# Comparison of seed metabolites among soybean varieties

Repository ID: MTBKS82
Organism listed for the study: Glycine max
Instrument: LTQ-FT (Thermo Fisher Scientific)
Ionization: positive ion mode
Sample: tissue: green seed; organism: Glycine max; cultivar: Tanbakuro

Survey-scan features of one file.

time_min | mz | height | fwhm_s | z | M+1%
5.66 | 374.815 | 2.0e3 | 14 | - | -
5.73 | 1494.537 | 4.2e3 | 42 | - | -
5.87 | 235.181 | 2.7e3 | 8 | - | -
5.94 | 376.038 | 3.0e3 | 15 | - | -
6.20 | 324.105 | 2.1e3 | 14 | - | -
6.23 | 324.119 | 3.9e3 | 9 | - | -
6.23 | 324.123 | 2.6e3 | 9 | - | -
6.27 | 490.166 | 2.4e3 | 16 | - | -
6.27 | 557.135 | 2.2e3 | 9 | - | -
6.27 | 609.296 | 1.7e3 | 13 | - | -
6.31 | 475.177 | 4.8e3 | 11 | - | -
6.31 | 519.160 | 4.6e3 | 9 | - | -
6.31 | 519.198 | 4.2e3 | 9 | - | -
6.35 | 432.163 | 2.9e3 | 9 | - | -
6.35 | 1118.728 | 2.6e3 | 15 | - | -
6.35 | 376.028 | 1.4e3 | 29 | - | -
6.38 | 432.159 | 4.5e3 | 20 | - | -
6.38 | 264.070 | 2.6e3 | 15 | - | -
6.38 | 610.285 | 2.3e3 | 18 | - | -
6.38 | 723.218 | 2.2e3 | 37 | - | -
6.38 | 1131.427 | 1.7e3 | 8 | - | -
6.38 | 376.044 | 1.2e3 | 36 | - | -
6.42 | 608.239 | 5.1e3 | 8 | - | -
6.42 | 432.178 | 4.7e3 | 15 | - | -
6.42 | 522.204 | 3.9e3 | 13 | - | -
6.45 | 343.123 | 4.7e3 | 8 | - | -
6.45 | 505.175 | 3.5e3 | 11 | - | -
6.45 | 360.141 | 3.2e3 | 29 | - | -
6.45 | 523.188 | 2.7e3 | 10 | - | -
6.45 | 847.294 | 2.5e3 | 15 | - | -
6.45 | 190.539 | 1.2e3 | 22 | - | -
6.45 | 190.538 | 1.2e3 | 10 | - | -
6.49 | 414.162 | 4.6e3 | 8 | - | -
6.49 | 325.105 | 4.3e3 | 13 | - | -
6.49 | 325.099 | 3.3e3 | 13 | - | -
6.49 | 325.102 | 3.0e3 | 10 | - | -
6.49 | 360.157 | 2.9e3 | 29 | - | -
6.49 | 325.120 | 2.8e3 | 11 | - | -
6.49 | 264.074 | 2.8e3 | 13 | - | -
6.49 | 360.144 | 2.4e3 | 17 | - | -
6.49 | 342.139 | 2.3e3 | 8 | - | -
6.49 | 360.164 | 2.0e3 | 10 | - | -
6.49 | 360.137 | 1.9e3 | 29 | - | -
6.49 | 264.064 | 1.8e3 | 11 | - | -
6.49 | 381.064 | 1.6e3 | 29 | - | -
6.49 | 381.094 | 1.0e3 | 13 | - | -
6.52 | 343.125 | 3.8e3 | 15 | - | -
6.52 | 503.208 | 3.4e3 | 7 | - | -
6.52 | 190.540 | 1.2e3 | 22 | - | -
6.56 | 252.092 | 3.9e3 | 9 | - | -
6.56 | 264.062 | 1.7e3 | 11 | - | -
6.56 | 1101.783 | 1.2e3 | 34 | - | -
6.60 | 846.261 | 3.1e3 | 7 | - | -
6.60 | 666.216 | 2.2e3 | 13 | - | -
6.63 | 490.213 | 3.1e3 | 14 | - | -
6.63 | 666.278 | 1.4e3 | 11 | - | -
6.63 | 1189.394 | 1.2e3 | 11 | - | -
6.63 | 702.200 | 1.1e3 | 27 | - | -
6.63 | 235.176 | 1.0e3 | 14 | - | -
6.67 | 543.133 | 2.7e3 | 29 | - | -
6.67 | 609.295 | 1.7e3 | 14 | - | -
6.71 | 644.251 | 5.0e3 | 9 | - | -
6.71 | 1044.383 | 3.7e3 | 31 | 1 | 62
6.71 | 1065.311 | 3.2e3 | 11 | - | -
6.71 | 832.293 | 3.1e3 | 12 | - | -
6.71 | 702.233 | 2.8e3 | 14 | - | -
6.71 | 702.284 | 2.8e3 | 18 | - | -
6.71 | 360.132 | 1.9e3 | 31 | - | -
6.71 | 391.285 | 1.8e3 | 36 | - | -
6.71 | 864.321 | 1.5e3 | 27 | - | -
6.71 | 361.145 | 9.4e2 | 16 | - | -
6.75 | 746.329 | 2.6e3 | 9 | - | -
6.75 | 811.420 | 2.4e3 | 25 | - | -
6.75 | 360.159 | 2.1e3 | 12 | - | -
6.75 | 981.476 | 1.9e3 | 9 | - | -
6.75 | 314.108 | 1.4e3 | 9 | - | -
6.75 | 702.249 | 1.2e3 | 12 | - | -
6.75 | 1139.742 | 1.0e3 | 9 | - | -
6.79 | 1118.726 | 3.9e3 | 16 | 1 | 57
6.79 | 723.233 | 1.8e3 | 18 | - | -
6.79 | 476.163 | 1.6e3 | 9 | - | -
6.83 | 609.308 | 9.1e2 | 14 | - | -
6.90 | 664.086 | 3.1e3 | 7 | - | -
6.93 | 376.028 | 1.5e3 | 25 | - | -
6.96 | 460.188 | 2.9e3 | 14 | - | -
6.96 | 322.086 | 1.7e3 | 14 | - | -
6.99 | 366.285 | 4.2e3 | 10 | - | -
7.10 | 381.085 | 2.1e3 | 35 | - | -
7.10 | 432.158 | 9.1e2 | 35 | - | -
7.13 | 552.178 | 4.6e3 | 25 | - | -
7.13 | 304.154 | 3.3e3 | 17 | - | -
7.13 | 360.155 | 2.2e3 | 35 | - | -
7.13 | 361.153 | 1.9e3 | 8 | - | -
7.16 | 402.088 | 2.9e3 | 15 | - | -
7.16 | 573.108 | 2.4e3 | 30 | - | -
7.16 | 391.284 | 2.4e3 | 44 | - | -
7.16 | 599.058 | 1.5e3 | 15 | - | -
7.16 | 381.069 | 1.2e3 | 51 | - | -
7.16 | 230.987 | 1.1e3 | 26 | - | -
7.16 | 360.132 | 1.1e3 | 17 | - | -
7.16 | 304.141 | 1.0e3 | 16 | - | -
7.20 | 210.062 | 3.2e3 | 9 | - | -
7.20 | 304.144 | 1.9e3 | 15 | - | -
7.20 | 304.138 | 1.5e3 | 15 | - | -
7.20 | 150.056 | 1.0e3 | 21 | - | -
7.24 | 423.017 | 3.8e3 | 17 | - | -
7.24 | 360.141 | 2.4e3 | 20 | - | -
7.24 | 360.160 | 1.7e3 | 49 | - | -
7.24 | 230.993 | 1.6e3 | 13 | - | -
7.24 | 230.994 | 1.1e3 | 16 | - | -
7.24 | 552.189 | 9.8e2 | 30 | - | -
7.24 | 609.242 | 9.0e2 | 120 | - | -
7.27 | 210.061 | 3.3e3 | 13 | - | -
7.27 | 150.058 | 2.3e3 | 11 | - | -
7.27 | 360.135 | 1.1e3 | 41 | - | -
7.27 | 378.016 | 9.6e2 | 17 | - | -
7.31 | 432.179 | 8.0e2 | 16 | - | -
7.35 | 150.059 | 4.7e3 | 14 | - | -
7.35 | 540.335 | 3.4e3 | 14 | - | -
7.35 | 398.257 | 2.6e3 | 12 | - | -
7.35 | 906.431 | 1.7e3 | 20 | 2 | 152
7.35 | 342.094 | 1.3e3 | 9 | - | -
7.39 | 150.058 | 4.8e3 | 9 | - | -
7.39 | 492.158 | 4.4e3 | 14 | - | -
7.39 | 1250.752 | 3.7e3 | 12 | 1 | 76
7.39 | 492.184 | 3.6e3 | 14 | - | -
7.39 | 381.090 | 1.4e3 | 43 | - | -
7.39 | 377.041 | 1.1e3 | 22 | - | -
7.39 | 1101.576 | 1.0e3 | 46 | - | -
7.39 | 342.089 | 9.3e2 | 14 | - | -
7.43 | 703.271 | 1.2e3 | 27 | - | -
7.43 | 475.177 | 1.1e3 | 29 | - | -
7.43 | 610.297 | 1.1e3 | 31 | - | -
7.43 | 381.074 | 9.4e2 | 33 | - | -
7.43 | 150.060 | 9.1e2 | 13 | - | -
7.47 | 235.177 | 1.1e3 | 26 | - | -
7.47 | 380.038 | 1.0e3 | 22 | - | -
7.47 | 1101.826 | 9.0e2 | 24 | - | -
7.51 | 433.175 | 1.0e3 | 33 | - | -
7.60 | 1118.774 | 1.3e3 | 92 | - | -
7.60 | 981.475 | 1.3e3 | 37 | - | -
7.60 | 475.179 | 1.2e3 | 25 | - | -
7.60 | 894.296 | 8.3e2 | 13 | - | -
7.64 | 360.141 | 1.3e3 | 47 | - | -
7.64 | 322.110 | 9.0e2 | 21 | - | -
7.69 | 235.176 | 8.9e2 | 54 | - | -
7.69 | 1140.746 | 7.7e2 | 49 | - | -
7.74 | 1119.775 | 9.3e2 | 34 | - | -
7.74 | 1140.706 | 8.9e2 | 140 | - | -
7.78 | 490.177 | 2.0e3 | 33 | - | -
7.78 | 810.394 | 1.0e3 | 73 | - | -
7.83 | 1118.639 | 8.9e2 | 206 | - | -
7.83 | 376.032 | 7.8e2 | 25 | - | -
7.88 | 1141.661 | 2.0e3 | 142 | - | -
7.88 | 304.634 | 1.1e3 | 285 | - | -
7.97 | 380.032 | 4.8e3 | 99 | - | -
7.97 | 469.354 | 1.6e3 | 23 | - | -
8.02 | 540.613 | 9.2e2 | 90 | - | -
8.07 | 1139.701 | 1.3e3 | 83 | - | -
8.12 | 906.931 | 1.1e3 | 20 | - | -
8.12 | 378.016 | 1.0e3 | 65 | - | -
8.12 | 1140.618 | 9.3e2 | 58 | - | -
8.12 | 304.641 | 9.2e2 | 216 | - | -
8.17 | 236.184 | 1.1e3 | 61 | - | -
8.17 | 1103.751 | 8.4e2 | 26 | - | -
8.22 | 379.039 | 1.9e3 | 326 | - | -
8.22 | 376.019 | 1.2e3 | 62 | - | -
8.26 | 376.028 | 2.1e3 | 290 | - | -
8.36 | 1139.615 | 1.2e3 | 137 | - | -
8.36 | 376.018 | 1.0e3 | 20 | - | -
8.36 | 607.265 | 7.9e2 | 100 | - | -
8.46 | 1139.565 | 8.1e2 | 98 | - | -
8.70 | 811.921 | 1.8e3 | 68 | - | -
8.75 | 906.429 | 1.2e3 | 24 | 2 | 77
8.75 | 378.016 | 1.0e3 | 24 | - | -
8.80 | 611.287 | 8.3e2 | 35 | - | -
8.85 | 380.032 | 4.7e3 | 50 | - | -
8.90 | 376.019 | 1.1e3 | 71 | - | -
8.95 | 810.394 | 8.5e2 | 21 | 2 | 116
8.99 | 810.461 | 1.4e3 | 628 | - | -
8.99 | 378.016 | 1.1e3 | 64 | - | -
9.04 | 810.349 | 9.4e2 | 271 | - | -
9.09 | 524.198 | 1.2e3 | 42 | - | -
9.24 | 249.206 | 9.2e2 | 82 | - | -
9.34 | 235.181 | 4.6e3 | 39 | - | -
9.39 | 1140.658 | 4.9e3 | 145 | - | -
9.39 | 811.375 | 7.8e2 | 88 | - | -
9.59 | 1119.777 | 8.3e2 | 100 | - | -
9.59 | 1494.579 | 7.9e2 | 79 | - | -
9.69 | 810.828 | 8.7e2 | 171 | - | -
9.74 | 552.356 | 1.0e3 | 85 | - | -
9.79 | 360.154 | 1.5e3 | 16 | - | -
9.88 | 492.175 | 3.9e3 | 16 | - | -
9.88 | 1119.645 | 1.1e3 | 25 | - | -
9.92 | 906.429 | 2.5e3 | 13 | 2 | 99
9.92 | 376.019 | 1.2e3 | 22 | - | -
10.01 | 524.198 | 9.9e2 | 27 | - | -
10.01 | 608.274 | 8.6e2 | 15 | - | -
10.06 | 304.150 | 1.2e3 | 23 | - | -
10.16 | 376.019 | 1.1e3 | 41 | - | -
10.26 | 381.036 | 1.1e3 | 32 | - | -
10.41 | 1118.773 | 1.2e3 | 63 | - | -
10.41 | 378.016 | 1.0e3 | 32 | - | -
10.45 | 1141.660 | 1.6e3 | 32 | - | -
10.50 | 391.285 | 2.8e3 | 86 | - | -
10.50 | 626.280 | 1.1e3 | 197 | - | -
10.50 | 810.897 | 1.1e3 | 92 | - | -
10.50 | 811.444 | 8.3e2 | 75 | - | -
10.55 | 1118.813 | 1.3e3 | 281 | - | -
10.74 | 378.016 | 1.3e3 | 20 | - | -
10.74 | 376.024 | 1.0e3 | 237 | - | -
10.79 | 551.352 | 2.1e3 | 209 | 2 | 80
10.84 | 380.032 | 4.8e3 | 142 | - | -
10.84 | 249.206 | 9.5e2 | 69 | - | -
10.89 | 811.920 | 2.0e3 | 160 | - | -
10.89 | 376.019 | 9.9e2 | 20 | - | -
10.94 | 1123.680 | 1.0e3 | 132 | - | -
10.99 | 235.182 | 4.0e3 | 11 | 1 | 20
11.03 | 1147.761 | 1.3e3 | 28 | - | -
11.03 | 1494.605 | 8.3e2 | 29 | - | -
11.13 | 1119.693 | 1.0e3 | 241 | - | -
11.13 | 1140.708 | 8.0e2 | 22 | - | -
11.16 | 1119.818 | 9.0e2 | 248 | - | -
11.20 | 161.051 | 2.2e3 | 7 | - | -
11.20 | 810.441 | 1.9e3 | 630 | - | -
11.20 | 1104.710 | 1.1e3 | 138 | - | -
11.20 | 1119.780 | 8.4e2 | 22 | - | -
11.24 | 161.052 | 3.0e3 | 12 | - | -
11.24 | 664.223 | 2.4e3 | 14 | - | -
11.24 | 323.114 | 1.5e3 | 14 | - | -
11.24 | 540.613 | 1.5e3 | 81 | 3 | 86
11.24 | 376.032 | 1.1e3 | 159 | - | -
11.28 | 322.090 | 1.6e3 | 17 | - | -
11.28 | 643.223 | 1.5e3 | 12 | - | -
11.28 | 161.052 | 9.1e2 | 14 | - | -
11.28 | 161.053 | 9.1e2 | 9 | - | -
11.32 | 609.267 | 1.6e3 | 460 | - | -
11.32 | 378.016 | 1.3e3 | 53 | - | -
11.32 | 1139.615 | 1.1e3 | 42 | - | -
11.56 | 1146.759 | 1.8e3 | 22 | 1 | 60
11.56 | 324.207 | 9.5e2 | 14 | - | -
11.60 | 666.134 | 2.9e3 | 16 | - | -
11.60 | 1120.733 | 1.7e3 | 241 | - | -
11.60 | 1118.689 | 1.7e3 | 265 | - | -
11.60 | 377.041 | 1.1e3 | 83 | - | -
11.60 | 235.184 | 9.4e2 | 118 | - | -
11.64 | 173.127 | 1.8e3 | 20 | - | -
11.64 | 380.300 | 1.4e3 | 13 | - | -
11.64 | 1101.534 | 1.2e3 | 140 | 1 | 90
11.64 | 607.265 | 8.8e2 | 19 | - | -
11.68 | 641.192 | 3.3e3 | 15 | - | -
11.68 | 173.128 | 2.6e3 | 12 | - | -
11.68 | 321.099 | 1.3e3 | 19 | - | -
11.68 | 376.019 | 1.3e3 | 32 | - | -
11.68 | 1103.751 | 1.1e3 | 27 | - | -
11.68 | 810.851 | 7.8e2 | 121 | - | -
11.72 | 1232.800 | 3.0e3 | 15 | 1 | 91
11.72 | 1101.745 | 2.3e3 | 162 | - | -
11.72 | 338.254 | 1.4e3 | 10 | - | -
11.72 | 810.394 | 1.2e3 | 47 | - | -
11.72 | 391.291 | 1.2e3 | 20 | - | -
11.76 | 173.129 | 4.0e3 | 10 | - | -
11.76 | 522.381 | 1.9e3 | 13 | - | -
11.76 | 173.130 | 1.6e3 | 8 | - | -
11.76 | 610.311 | 1.2e3 | 40 | - | -
11.76 | 1102.581 | 9.4e2 | 38 | - | -
11.76 | 474.227 | 8.7e2 | 30 | - | -
11.81 | 524.199 | 4.0e3 | 13 | - | -
11.81 | 609.295 | 2.9e3 | 657 | - | -
11.81 | 405.197 | 8.7e2 | 84 | - | -
11.81 | 1139.558 | 8.3e2 | 26 | - | -
11.85 | 1139.617 | 7.8e2 | 16 | - | -
11.89 | 391.284 | 2.2e3 | 14 | - | -
12.07 | 377.041 | 1.4e3 | 28 | - | -
12.07 | 376.032 | 1.0e3 | 23 | - | -
12.10 | 320.604 | 5.2e3 | 9 | - | -
12.10 | 321.605 | 3.6e3 | 14 | - | -
12.10 | 160.549 | 3.0e3 | 5 | - | -
12.10 | 810.371 | 2.4e3 | 252 | - | -
12.10 | 1102.617 | 2.1e3 | 20 | - | -
12.10 | 610.258 | 1.4e3 | 12 | - | -
12.10 | 810.898 | 1.3e3 | 18 | - | -
12.10 | 1101.825 | 1.3e3 | 20 | - | -
12.10 | 609.242 | 1.1e3 | 20 | - | -
12.12 | 380.032 | 5.1e3 | 65 | - | -
12.12 | 492.157 | 4.8e3 | 12 | - | -
12.12 | 1233.801 | 3.8e3 | 9 | - | -
12.12 | 378.039 | 3.5e3 | 12 | - | -
12.12 | 1232.797 | 3.0e3 | 14 | - | -
12.12 | 173.130 | 1.8e3 | 7 | - | -
12.12 | 321.113 | 1.7e3 | 9 | - | -
12.12 | 320.607 | 1.5e3 | 9 | - | -
12.12 | 474.202 | 1.3e3 | 14 | - | -
12.12 | 376.019 | 1.1e3 | 54 | - | -
12.12 | 391.275 | 8.7e2 | 31 | - | -
12.15 | 380.301 | 2.5e3 | 14 | - | -
12.15 | 522.379 | 2.5e3 | 14 | - | -
12.15 | 235.176 | 1.4e3 | 17 | - | -
12.23 | 235.181 | 4.7e3 | 25 | - | -
12.32 | 1119.694 | 1.2e3 | 43 | - | -
12.36 | 469.354 | 1.7e3 | 155 | - | -
12.36 | 236.184 | 1.2e3 | 25 | - | -
12.36 | 541.282 | 1.2e3 | 54 | - | -
12.41 | 416.119 | 2.4e3 | 11 | - | -
12.46 | 323.183 | 2.9e3 | 14 | - | -
12.51 | 420.186 | 9.2e2 | 12 | - | -
12.51 | 810.828 | 7.7e2 | 106 | - | -
12.55 | 438.198 | 1.3e3 | 15 | - | -
12.55 | 600.251 | 1.2e3 | 12 | - | -
12.55 | 378.016 | 9.7e2 | 23 | - | -
12.55 | 1140.707 | 7.9e2 | 29 | - | -
12.60 | 235.181 | 5.0e3 | 31 | - | -
12.60 | 1102.749 | 1.2e3 | 88 | - | -
12.70 | 381.035 | 7.8e2 | 43 | - | -
12.75 | 1118.689 | 1.7e3 | 247 | - | -
12.75 | 249.206 | 9.4e2 | 51 | - | -
12.80 | 551.352 | 2.2e3 | 118 | - | -
12.80 | 1494.621 | 8.4e2 | 20 | - | -
12.84 | 378.016 | 1.1e3 | 17 | - | -
12.94 | 266.232 | 1.1e3 | 23 | - | -
12.94 | 610.234 | 8.2e2 | 135 | - | -
12.99 | 1119.780 | 9.1e2 | 85 | 1 | 64
12.99 | 324.207 | 8.0e2 | 40 | - | -
13.04 | 469.240 | 3.2e3 | 14 | - | -
13.08 | 811.920 | 2.3e3 | 78 | - | -
13.08 | 1119.642 | 7.9e2 | 69 | 1 | 68
13.13 | 380.032 | 4.9e3 | 46 | - | -
13.13 | 1104.708 | 8.8e2 | 143 | - | -
13.18 | 1147.761 | 1.0e3 | 103 | - | -
13.22 | 485.150 | 3.8e3 | 11 | - | -
13.22 | 242.566 | 2.0e3 | 11 | - | -
13.22 | 540.947 | 1.8e3 | 103 | - | -
13.22 | 486.127 | 1.7e3 | 17 | - | -
13.27 | 376.019 | 1.1e3 | 43 | - | -
13.31 | 1118.639 | 1.1e3 | 81 | - | -
13.31 | 236.184 | 1.0e3 | 87 | - | -
13.31 | 1119.818 | 9.1e2 | 69 | - | -
13.36 | 552.123 | 1.7e3 | 9 | - | -
13.36 | 1494.636 | 8.4e2 | 46 | - | -
13.41 | 1139.654 | 5.1e3 | 157 | - | -
13.41 | 348.131 | 3.2e3 | 12 | - | -
13.51 | 611.286 | 8.1e2 | 60 | - | -
13.56 | 499.156 | 2.8e3 | 12 | - | -
13.61 | 384.141 | 1.7e3 | 15 | - | -
13.61 | 551.854 | 1.5e3 | 111 | - | -
13.66 | 266.233 | 8.3e2 | 60 | - | -
13.71 | 413.166 | 1.7e3 | 15 | - | -
13.76 | 376.019 | 1.0e3 | 18 | - | -
13.90 | 624.287 | 1.8e3 | 11 | - | -
13.90 | 198.185 | 8.1e2 | 38 | - | -
13.95 | 1118.773 | 1.3e3 | 17 | - | -
13.99 | 624.261 | 2.1e3 | 20 | - | -
13.99 | 380.022 | 8.8e2 | 149 | - | -
14.04 | 207.111 | 2.1e3 | 16 | - | -
14.08 | 1139.614 | 9.0e2 | 143 | - | -
14.13 | 166.087 | 3.2e3 | 10 | - | -
14.13 | 1266.782 | 3.1e3 | 12 | 1 | 75
14.13 | 166.084 | 3.1e3 | 12 | - | -
14.13 | 414.286 | 2.7e3 | 10 | - | -
14.13 | 1102.748 | 1.5e3 | 52 | 1 | 50
14.13 | 166.084 | 1.4e3 | 15 | - | -
14.13 | 166.082 | 1.3e3 | 12 | - | -
14.13 | 380.015 | 7.7e2 | 29 | - | -
14.16 | 556.365 | 4.2e3 | 12 | - | -
14.16 | 311.124 | 2.0e3 | 16 | - | -
14.16 | 207.115 | 1.4e3 | 10 | - | -
14.16 | 207.117 | 9.7e2 | 10 | - | -
14.16 | 811.375 | 9.3e2 | 49 | - | -
14.21 | 236.184 | 1.2e3 | 21 | - | -
14.21 | 1119.779 | 8.0e2 | 26 | - | -
14.25 | 810.897 | 1.1e3 | 115 | - | -
14.25 | 304.641 | 9.6e2 | 67 | - | -
14.29 | 266.233 | 1.0e3 | 43 | - | -
14.38 | 379.040 | 1.9e3 | 17 | - | -
14.43 | 1139.701 | 9.4e2 | 158 | - | -
14.48 | 566.186 | 1.1e3 | 14 | - | -
14.48 | 566.232 | 9.1e2 | 20 | - | -
14.53 | 540.612 | 1.7e3 | 36 | - | -
14.53 | 249.206 | 1.2e3 | 63 | - | -
14.58 | 376.019 | 1.4e3 | 14 | - | -
14.58 | 1147.757 | 1.1e3 | 33 | - | -
14.81 | 644.325 | 1.3e3 | 11 | - | -
14.86 | 391.285 | 3.1e3 | 257 | 1 | 16
14.86 | 408.114 | 1.8e3 | 23 | - | -
14.86 | 391.087 | 1.8e3 | 28 | - | -
14.86 | 378.016 | 1.4e3 | 73 | - | -
14.86 | 377.041 | 1.3e3 | 106 | - | -
14.90 | 610.171 | 8.4e2 | 14 | - | -
14.95 | 376.019 | 1.5e3 | 45 | - | -
15.00 | 330.202 | 1.6e3 | 12 | - | -
15.00 | 289.070 | 9.9e2 | 14 | - | -
15.05 | 702.297 | 3.5e3 | 11 | - | -
15.09 | 773.328 | 4.8e3 | 14 | 1 | 35
15.09 | 1120.731 | 2.7e3 | 138 | - | -
15.09 | 773.287 | 2.6e3 | 11 | - | -
15.09 | 613.177 | 2.2e3 | 14 | - | -
15.09 | 235.173 | 1.0e3 | 71 | - | -
15.14 | 249.206 | 1.3e3 | 31 | - | -
15.14 | 405.197 | 8.9e2 | 185 | - | -
15.14 | 304.641 | 8.8e2 | 39 | - | -
